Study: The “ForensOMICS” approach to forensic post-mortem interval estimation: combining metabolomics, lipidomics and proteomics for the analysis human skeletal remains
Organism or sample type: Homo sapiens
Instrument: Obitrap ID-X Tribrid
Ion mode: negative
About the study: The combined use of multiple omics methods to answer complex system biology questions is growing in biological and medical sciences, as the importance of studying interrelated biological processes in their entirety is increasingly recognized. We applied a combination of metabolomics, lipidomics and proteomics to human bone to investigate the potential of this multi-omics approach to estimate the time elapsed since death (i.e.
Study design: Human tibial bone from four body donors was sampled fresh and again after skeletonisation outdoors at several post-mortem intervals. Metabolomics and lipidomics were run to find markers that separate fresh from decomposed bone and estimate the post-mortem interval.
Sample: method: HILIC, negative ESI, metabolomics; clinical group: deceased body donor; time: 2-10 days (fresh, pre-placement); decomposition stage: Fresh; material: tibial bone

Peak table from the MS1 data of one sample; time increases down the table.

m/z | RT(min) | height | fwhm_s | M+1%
627.143 | 2.26 | 3.7e4 | 7 | -
526.313 | 2.27 | 1.2e5 | 5 | 33
476.276 | 2.27 | 9.8e4 | 6 | 29
455.299 | 2.27 | 8.1e4 | 5 | 32
526.865 | 2.27 | 4.8e4 | 24 | -
567.388 | 2.27 | 4.8e4 | 8 | -
504.863 | 2.27 | 3.0e4 | 25 | -
445.258 | 2.28 | 8.5e4 | 27 | 32
471.331 | 2.28 | 6.5e4 | 6 | -
509.334 | 2.28 | 6.5e4 | 5 | -
726.385 | 2.28 | 4.8e4 | 16 | -
687.128 | 2.28 | 4.4e4 | 8 | 62
667.306 | 2.28 | 4.0e4 | 5 | 33
656.823 | 2.28 | 3.1e4 | 22 | -
684.338 | 2.28 | 2.9e4 | 21 | -
641.425 | 2.29 | 5.0e4 | 5 | 37
555.388 | 2.29 | 4.8e4 | 10 | 37
517.298 | 2.30 | 4.2e4 | 23 | 35
370.295 | 2.30 | 3.1e4 | 4 | -
552.329 | 2.31 | 4.7e4 | 7 | -
590.344 | 2.31 | 4.0e4 | 6 | -
497.347 | 2.32 | 9.7e4 | 8 | -
511.302 | 2.32 | 7.2e4 | 6 | -
581.404 | 2.32 | 6.4e4 | 8 | -
388.342 | 2.32 | 6.3e4 | 4 | -
522.318 | 2.32 | 6.2e4 | 5 | -
443.300 | 2.32 | 6.2e4 | 7 | 32
659.505 | 2.32 | 5.4e4 | 4 | -
508.874 | 2.32 | 3.3e4 | 24 | -
865.601 | 2.32 | 3.2e4 | 13 | -
733.487 | 2.32 | 3.1e4 | 11 | 60
667.440 | 2.32 | 3.0e4 | 24 | -
507.120 | 2.33 | 1.2e5 | 5 | 37
481.329 | 2.33 | 6.8e4 | 24 | -
686.401 | 2.33 | 5.5e4 | 6 | 36
560.347 | 2.33 | 3.5e4 | 22 | -
626.368 | 2.33 | 3.2e4 | 4 | -
525.324 | 2.33 | 3.0e4 | 6 | -
655.441 | 2.34 | 1.1e5 | 5 | 36
772.374 | 2.34 | 4.8e4 | 18 | -
497.091 | 2.34 | 4.4e4 | 4 | 29
512.283 | 2.34 | 3.4e4 | 4 | -
891.616 | 2.34 | 3.2e4 | 10 | 62
649.105 | 2.34 | 2.9e4 | 4 | -
469.315 | 2.35 | 1.0e5 | 7 | 30
450.261 | 2.35 | 4.6e4 | 6 | -
384.873 | 2.35 | 3.5e4 | 18 | -
391.251 | 2.36 | 5.3e4 | 5 | 25
681.456 | 2.37 | 8.4e4 | 7 | 40
463.342 | 2.37 | 5.0e4 | 8 | 45
780.995 | 2.37 | 3.8e4 | 7 | -
674.126 | 2.37 | 3.6e4 | 4 | -
523.362 | 2.38 | 1.4e5 | 6 | 32
745.294 | 2.38 | 8.9e4 | 6 | -
550.349 | 2.38 | 4.8e4 | 8 | 38
942.234 | 2.38 | 4.5e4 | 5 | -
886.221 | 2.38 | 3.2e4 | 9 | -
653.404 | 2.39 | 1.5e5 | 5 | 47
691.396 | 2.39 | 9.3e4 | 6 | 50
457.315 | 2.39 | 5.7e4 | 5 | -
750.246 | 2.39 | 5.4e4 | 8 | -
718.415 | 2.39 | 4.9e4 | 4 | 34
1049.003 | 2.39 | 4.6e4 | 5 | 35
394.331 | 2.39 | 3.1e4 | 4 | -
657.136 | 2.40 | 1.3e5 | 5 | 58
530.369 | 2.40 | 9.3e4 | 26 | -
806.260 | 2.40 | 8.0e4 | 6 | 36
1103.646 | 2.40 | 7.3e4 | 4 | 50
455.336 | 2.40 | 4.7e4 | 5 | -
1171.633 | 2.40 | 4.2e4 | 5 | 71
802.249 | 2.40 | 3.7e4 | 6 | -
530.300 | 2.41 | 1.3e5 | 6 | 27
670.286 | 2.41 | 1.3e5 | 6 | 29
421.297 | 2.41 | 9.9e4 | 21 | 31
598.287 | 2.41 | 8.8e4 | 6 | 28
880.264 | 2.41 | 8.4e4 | 6 | 32
666.275 | 2.41 | 6.6e4 | 6 | -
818.234 | 2.41 | 5.0e4 | 8 | -
734.262 | 2.41 | 5.0e4 | 7 | 24
874.247 | 2.41 | 4.9e4 | 6 | 61
625.306 | 2.41 | 4.4e4 | 8 | -
948.251 | 2.41 | 4.1e4 | 6 | -
535.384 | 2.41 | 3.8e4 | 16 | 48
668.272 | 2.41 | 3.6e4 | 5 | -
746.296 | 2.41 | 3.4e4 | 5 | -
624.290 | 2.41 | 2.9e4 | 3 | -
592.292 | 2.42 | 1.4e5 | 7 | 26
812.277 | 2.42 | 1.4e5 | 7 | 30
738.273 | 2.42 | 9.9e4 | 6 | 36
557.319 | 2.42 | 6.8e4 | 8 | -
721.487 | 2.42 | 4.2e4 | 10 | -
691.438 | 2.42 | 3.0e4 | 7 | -
660.280 | 2.43 | 9.7e4 | 7 | 41
682.258 | 2.43 | 7.5e4 | 9 | -
379.320 | 2.43 | 4.5e4 | 6 | -
1061.674 | 2.44 | 1.1e5 | 6 | 52
696.302 | 2.44 | 5.1e4 | 6 | 36
1129.662 | 2.44 | 4.4e4 | 4 | 69
536.794 | 2.44 | 4.4e4 | 7 | -
693.293 | 2.44 | 4.1e4 | 6 | -
